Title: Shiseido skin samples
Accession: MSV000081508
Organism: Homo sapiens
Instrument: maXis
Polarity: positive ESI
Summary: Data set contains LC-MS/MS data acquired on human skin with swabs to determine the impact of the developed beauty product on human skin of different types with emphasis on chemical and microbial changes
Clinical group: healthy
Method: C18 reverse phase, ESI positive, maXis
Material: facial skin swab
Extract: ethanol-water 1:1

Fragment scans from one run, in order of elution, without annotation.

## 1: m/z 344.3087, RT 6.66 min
90.977: 16
106.087: 37
200.232: 17
200.241: 22
222.891: 30
240.232: 12
255.060: 17
268.272: 15
283.257: 13
288.895: 13
297.156: 13
327.202: 12
342.266: 56
342.398: 100

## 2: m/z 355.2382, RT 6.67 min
185.141: 55
197.225: 67
235.049: 67
245.067: 46
261.187: 38
277.286: 33
297.895: 100
305.904: 79
308.899: 83
312.179: 34
313.211: 58
314.838: 38
327.870: 69
331.303: 40
332.312: 40
335.206: 60
339.234: 37
349.173: 33

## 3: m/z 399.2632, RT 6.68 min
161.015: 96
180.038: 62
247.869: 86
277.060: 61
299.212: 100
309.912: 73
310.088: 89
317.250: 65
324.321: 66
329.863: 65
337.227: 62
356.130: 79
379.196: 75
383.185: 70
388.825: 95
389.054: 72
397.219: 77
397.277: 98

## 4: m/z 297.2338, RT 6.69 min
109.100: 65
174.077: 79
189.080: 100
200.899: 18
214.839: 27
237.141: 74
248.867: 83
261.216: 19
276.036: 87
281.235: 42

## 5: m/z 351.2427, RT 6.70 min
91.071: 35
141.091: 26
177.103: 37
214.925: 64
220.944: 26
245.222: 39
264.910: 54
291.862: 37
344.902: 30
349.181: 100

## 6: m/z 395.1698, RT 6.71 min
183.006: 43
253.176: 26
269.179: 79
271.196: 39
287.187: 34
290.969: 27
307.230: 35
310.836: 27
315.217: 100
317.247: 31
333.226: 92
351.239: 39
355.219: 35
364.910: 27
377.157: 25
378.914: 27
393.182: 37
393.220: 67

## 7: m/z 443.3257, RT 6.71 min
175.148: 5
194.873: 4
227.176: 4
253.906: 5
283.138: 6
344.854: 4
351.171: 5
378.819: 7
383.365: 4
385.298: 9
386.296: 4
412.221: 5
416.862: 5
422.849: 4
422.985: 4
435.518: 4
441.242: 6
443.332: 100

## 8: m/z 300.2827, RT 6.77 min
124.042: 35
133.087: 67
200.168: 59
268.062: 79
282.274: 60
283.261: 65
283.885: 40
284.264: 100
293.156: 40
298.216: 47

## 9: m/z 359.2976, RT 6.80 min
107.085: 13
121.099: 13
135.113: 12
137.130: 22
147.117: 12
149.131: 16
161.134: 20
175.142: 16
189.163: 29
191.177: 12
218.196: 14
254.913: 14
271.916: 14
281.037: 12
299.270: 58
316.293: 18
342.274: 18
359.301: 100

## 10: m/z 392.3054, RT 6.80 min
106.085: 39
112.116: 46
131.000: 50
145.024: 53
164.977: 57
245.103: 69
266.246: 71
278.156: 54
306.372: 77
323.057: 83
348.322: 100
361.307: 18
363.780: 28
371.874: 65
377.313: 44
384.295: 81

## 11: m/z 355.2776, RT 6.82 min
95.083: 32
105.068: 18
107.087: 21
121.099: 15
124.120: 23
133.105: 16
137.103: 19
147.113: 18
171.133: 20
179.177: 26
189.158: 15
243.149: 18
244.208: 19
245.217: 44
263.233: 100
264.241: 30
312.142: 15
355.280: 94

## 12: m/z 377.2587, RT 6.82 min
123.122: 64
262.232: 84
273.180: 24
294.180: 42
319.228: 60
321.221: 55
354.004: 100
375.193: 61
375.308: 65

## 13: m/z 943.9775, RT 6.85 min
133.083: 82
177.113: 55
205.154: 59
265.159: 48
309.282: 100
311.291: 74
427.207: 55
638.711: 48
723.260: 80
754.334: 52
765.167: 71
783.431: 54
805.461: 47
896.540: 55
926.390: 63
941.546: 78
941.818: 49
942.115: 47

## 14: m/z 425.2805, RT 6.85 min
101.087: 5
197.081: 5
206.874: 6
221.955: 5
222.873: 6
259.072: 5
268.267: 6
310.287: 5
311.066: 5
317.196: 6
324.325: 6
352.182: 5
367.850: 7
389.219: 5
399.306: 6
407.338: 6
423.745: 6
425.286: 100

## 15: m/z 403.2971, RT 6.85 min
85.026: 20
99.121: 24
111.043: 19
112.049: 31
129.060: 37
129.088: 19
145.102: 19
149.070: 23
213.181: 21
239.236: 58
312.294: 79
325.270: 79
385.290: 100
390.802: 19
401.213: 19
401.283: 18
401.310: 19
403.299: 19

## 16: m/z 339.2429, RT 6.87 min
177.167: 33
195.994: 100
237.096: 37
240.139: 76
297.177: 68
314.144: 45
316.196: 93
330.676: 80

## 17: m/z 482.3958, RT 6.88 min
129.084: 5
133.083: 10
133.113: 6
175.132: 5
177.109: 10
178.123: 6
196.086: 10
221.144: 5
239.148: 10
272.300: 7
283.175: 100
284.179: 35
303.168: 6
319.211: 6
393.227: 6
457.203: 6
465.376: 28
482.402: 22

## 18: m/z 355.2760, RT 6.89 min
79.050: 8
93.070: 7
95.083: 10
110.106: 6
133.100: 6
151.148: 6
179.182: 7
181.158: 11
245.224: 45
247.250: 6
263.236: 100
263.274: 7
264.243: 15
337.271: 53
338.284: 8
339.272: 6
340.045: 7
355.279: 58

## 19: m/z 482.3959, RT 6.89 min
89.058: 20
133.086: 13
177.112: 9
195.117: 4
239.146: 5
251.163: 5
269.203: 4
283.173: 100
284.178: 9
288.139: 4
315.220: 5
337.197: 5
348.901: 5
404.282: 4
423.306: 4
465.375: 24
466.387: 13
467.269: 4

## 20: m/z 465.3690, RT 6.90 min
81.070: 11
89.060: 37
127.143: 9
131.056: 9
133.085: 17
143.109: 12
184.075: 14
199.161: 9
201.036: 11
283.174: 100
284.184: 27
293.089: 10
308.234: 14
337.109: 12
349.075: 11
350.959: 9
450.378: 11
461.113: 10

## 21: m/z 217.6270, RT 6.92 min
115.016: 13
130.998: 100
149.006: 30
206.123: 35

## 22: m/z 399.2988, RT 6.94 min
89.059: 23
129.078: 20
218.096: 14
237.941: 9
252.818: 13
304.282: 18
311.295: 100
312.295: 16
319.159: 15
331.228: 14
333.189: 12
339.264: 12
355.285: 23
366.303: 16
372.940: 13
381.297: 19
384.242: 17
396.316: 11

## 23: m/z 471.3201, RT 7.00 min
105.068: 2
119.082: 1
133.083: 3
142.937: 3
163.005: 2
177.109: 2
191.145: 3
211.062: 2
245.219: 1
253.107: 1
283.256: 2
369.866: 2
391.338: 2
452.244: 2
455.532: 1
463.204: 2
469.313: 2
471.326: 100

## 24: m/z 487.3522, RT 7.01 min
178.116: 8
235.101: 4
237.868: 3
305.008: 6
343.827: 5
352.234: 6
365.296: 6
368.369: 6
392.820: 4
393.160: 4
425.342: 5
444.068: 4
466.217: 4
480.060: 5
485.111: 23
485.249: 6
485.298: 3
487.359: 100

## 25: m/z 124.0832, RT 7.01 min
123.088: 10
124.087: 100

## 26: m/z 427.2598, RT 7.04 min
130.054: 16
151.093: 37
253.213: 13
261.909: 18
285.283: 19
324.325: 51
325.208: 14
331.068: 13
338.887: 16
343.186: 27
347.315: 100
347.358: 12
354.861: 14
386.170: 29
393.216: 17
411.310: 15
411.403: 16
425.309: 45

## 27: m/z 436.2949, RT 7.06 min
167.182: 5
170.039: 4
173.126: 7
227.910: 6
298.908: 3
306.248: 3
308.248: 3
329.184: 6
332.887: 4
336.315: 5
373.173: 4
393.486: 5
402.316: 3
402.354: 5
421.228: 5
433.761: 4
433.799: 6
436.300: 100

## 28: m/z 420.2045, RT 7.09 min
144.075: 80
158.120: 64
214.100: 78
255.161: 89
282.891: 84
304.859: 72
316.836: 93
319.159: 35
324.239: 63
337.009: 78
369.027: 85
369.227: 90
387.406: 38
399.852: 100
400.828: 65
417.743: 14
418.206: 100
418.336: 53

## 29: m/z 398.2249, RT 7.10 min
138.089: 3
149.022: 39
150.026: 3
223.093: 2
233.118: 5
240.099: 10
252.063: 5
266.075: 8
267.088: 5
268.090: 6
296.130: 10
297.871: 2
368.184: 6
369.185: 3
369.210: 2
380.298: 2
390.438: 3
398.231: 100

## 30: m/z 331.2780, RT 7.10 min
75.043: 29
161.127: 23
221.030: 7
224.890: 22
239.235: 73
251.176: 19
255.208: 14
257.238: 16
275.207: 6
275.273: 16
304.895: 12
311.187: 17
311.375: 11
313.273: 100
314.267: 41
314.283: 41
314.350: 8
323.138: 17

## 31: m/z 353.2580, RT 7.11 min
139.888: 55
207.052: 55
215.105: 85
246.918: 75
311.192: 100
313.283: 34
329.196: 35
330.914: 52
332.281: 20
346.191: 43
351.273: 51
351.354: 38

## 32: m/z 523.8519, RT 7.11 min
117.090: 59
133.085: 47
166.090: 64
171.137: 47
189.045: 100
197.081: 48
227.893: 65
239.162: 77
254.148: 51
295.185: 46
309.281: 60
333.186: 47
428.855: 57
483.313: 46
504.280: 51
507.514: 47
509.491: 56
516.533: 51

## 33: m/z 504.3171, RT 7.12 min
117.084: 45
133.085: 100
219.126: 52
232.123: 51
269.990: 47
277.086: 42
333.253: 43
365.180: 48
377.210: 74
407.852: 54
463.246: 54
493.827: 46
494.033: 45
500.115: 45
501.321: 95
502.341: 90
502.368: 86
502.815: 49

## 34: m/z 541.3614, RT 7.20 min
133.085: 21
151.097: 9
177.113: 19
287.146: 8
327.200: 100
328.217: 8
350.227: 7
360.364: 8
377.213: 9
436.238: 8
458.466: 9
508.494: 9
519.653: 15
523.422: 18
525.314: 15
525.633: 9
538.673: 8
539.285: 8

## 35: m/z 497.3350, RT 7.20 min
105.066: 2
127.110: 2
133.085: 3
177.105: 1
243.112: 1
251.085: 1
261.155: 2
267.179: 2
283.172: 18
284.285: 2
332.042: 2
332.191: 2
350.257: 2
350.754: 2
479.388: 3
495.309: 4
495.799: 5
497.340: 100

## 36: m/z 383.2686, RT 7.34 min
121.069: 38
149.008: 27
163.030: 39
171.135: 41
188.152: 39
199.162: 30
245.228: 37
263.096: 31
266.245: 38
293.174: 29
307.264: 38
324.296: 28
339.280: 33
347.223: 28
363.299: 26
381.282: 48
381.317: 22
383.273: 100

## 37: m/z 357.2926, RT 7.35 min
84.101: 10
95.086: 11
105.068: 8
121.096: 11
123.118: 7
133.082: 6
135.113: 12
149.130: 11
167.176: 15
205.198: 6
226.024: 6
247.239: 23
265.250: 100
266.247: 15
283.263: 10
339.289: 59
340.287: 17
355.273: 8

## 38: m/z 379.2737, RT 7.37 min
137.103: 13
338.159: 11
361.849: 10
364.984: 10
377.228: 9
377.315: 8
379.279: 100

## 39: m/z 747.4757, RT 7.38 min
89.060: 69
151.094: 32
311.293: 100
339.190: 35
355.319: 48
439.177: 39
499.206: 50
516.744: 33
561.242: 30
609.780: 38
653.166: 57
701.403: 31
709.941: 33
717.426: 37
741.458: 44
744.968: 72
745.418: 52
745.460: 33

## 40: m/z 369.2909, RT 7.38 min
80.948: 4
118.091: 1
177.109: 5
201.167: 5
268.230: 3
306.883: 4
310.349: 7
315.822: 2
324.314: 2
325.322: 3
331.299: 3
349.101: 2
367.286: 8
369.296: 100

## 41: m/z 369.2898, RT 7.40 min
156.882: 11
167.015: 10
223.099: 16
299.189: 11
309.212: 3
324.326: 22
324.404: 12
325.327: 7
347.095: 3
367.280: 100
369.295: 78

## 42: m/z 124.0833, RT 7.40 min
123.090: 17
124.086: 100
124.119: 9

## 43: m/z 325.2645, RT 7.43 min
165.126: 16
282.944: 19
299.315: 14
307.253: 8
316.159: 13
325.267: 100

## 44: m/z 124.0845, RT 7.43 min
123.087: 14
124.038: 69
124.085: 100
124.259: 5

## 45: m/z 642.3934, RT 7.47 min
153.053: 38
175.104: 24
209.183: 24
229.216: 27
250.142: 23
263.053: 29
271.263: 22
277.099: 32
309.281: 28
311.293: 100
312.295: 27
333.183: 23
339.332: 31
389.972: 23
576.407: 25
639.891: 32
640.383: 23
640.435: 24

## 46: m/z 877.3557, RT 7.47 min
133.083: 12
164.989: 13
177.114: 11
284.988: 13
370.202: 12
473.976: 14
485.031: 14
520.272: 14
535.404: 12
646.431: 12
779.461: 10
826.441: 14
835.242: 15
866.358: 13
868.561: 16
874.401: 10
874.781: 12
877.366: 100

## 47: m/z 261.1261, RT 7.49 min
158.961: 81
161.097: 81
184.881: 99
191.139: 66
206.870: 69
237.907: 100

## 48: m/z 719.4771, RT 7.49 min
87.052: 48
89.059: 100
101.055: 49
195.011: 49
219.118: 44
250.274: 61
291.195: 68
298.271: 50
309.269: 46
311.289: 90
316.222: 48
365.349: 46
476.263: 50
561.778: 59
620.385: 52
686.425: 51
715.541: 46
716.455: 60

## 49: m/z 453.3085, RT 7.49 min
174.083: 79
202.961: 83
225.826: 10
273.175: 55
322.823: 13
326.927: 87
335.274: 59
353.307: 62
358.822: 53
394.800: 67
409.167: 66
442.763: 23
445.291: 100
447.273: 74
449.892: 15
451.006: 17
451.296: 86
451.770: 43

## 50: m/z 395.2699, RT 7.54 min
90.975: 85
101.058: 82
155.140: 40
176.986: 46
219.144: 100
229.178: 89
236.019: 71
271.099: 52
311.156: 13
312.153: 61
335.274: 16
393.211: 75
393.354: 35

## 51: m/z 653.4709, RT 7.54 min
133.080: 12
171.095: 8
189.111: 11
283.262: 100
284.262: 20
311.297: 11
313.298: 7
335.192: 7
343.170: 7
352.206: 7
494.265: 7
524.735: 9
534.825: 9
535.433: 7
615.450: 7
620.404: 7
620.891: 7
650.912: 7

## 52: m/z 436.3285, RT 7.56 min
149.135: 15
150.993: 22
169.154: 13
170.157: 15
184.894: 15
192.103: 9
214.179: 62
270.242: 100
271.239: 30
272.245: 14
345.853: 13
355.298: 15
360.235: 13
372.831: 12
373.299: 10
389.846: 11
395.788: 11
434.766: 12

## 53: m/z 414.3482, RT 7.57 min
127.108: 7
130.101: 2
153.160: 4
164.180: 2
170.150: 8
214.178: 74
215.181: 9
227.207: 18
270.242: 100
270.297: 4
271.250: 46
288.261: 8
353.354: 2
363.800: 12
368.818: 10
370.337: 5
373.023: 5
373.151: 10

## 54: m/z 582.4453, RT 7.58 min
90.977: 2
93.067: 3
133.084: 4
177.110: 6
248.044: 2
278.056: 2
283.262: 100
284.266: 22
311.289: 4
337.208: 2
499.356: 2
525.301: 2
547.364: 2
557.791: 2
565.429: 21
566.434: 12
567.443: 2
582.450: 31

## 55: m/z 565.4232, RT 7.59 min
121.065: 4
133.081: 5
159.136: 5
221.143: 5
245.136: 4
249.853: 5
283.261: 100
284.261: 10
286.130: 5
311.290: 19
377.159: 5
382.439: 5
389.108: 5
395.212: 5
521.402: 5
548.119: 4
562.371: 10
563.384: 4

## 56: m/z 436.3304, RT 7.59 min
103.076: 67
181.022: 78
214.173: 100
226.096: 95
236.169: 61
237.933: 45
252.873: 45
270.241: 89
277.028: 73
284.268: 55
311.287: 51
323.267: 49
332.263: 47
390.369: 39
392.687: 61
417.339: 36
420.312: 38
431.749: 42

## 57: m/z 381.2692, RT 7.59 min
100.076: 16
237.141: 3
297.228: 8
379.275: 12
381.273: 100

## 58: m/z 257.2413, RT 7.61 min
83.096: 58
89.059: 93
101.057: 54
119.049: 57
125.099: 100
135.112: 79
139.106: 80
171.080: 76
171.972: 68
195.170: 43
205.185: 89
216.045: 49
219.210: 63
230.888: 71
233.916: 59
237.185: 70
239.143: 67
251.907: 63

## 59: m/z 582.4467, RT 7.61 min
89.060: 53
171.142: 22
225.071: 17
269.281: 26
273.242: 15
283.263: 100
309.283: 28
311.292: 46
347.255: 17
371.243: 18
446.815: 15
461.776: 26
519.144: 25
525.789: 38
551.854: 21
566.084: 28
566.421: 21
582.449: 20

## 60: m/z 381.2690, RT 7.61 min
201.158: 6
212.236: 5
214.251: 6
248.936: 7
304.969: 6
310.137: 5
363.299: 5
373.211: 6
379.202: 5
379.272: 8
381.274: 100
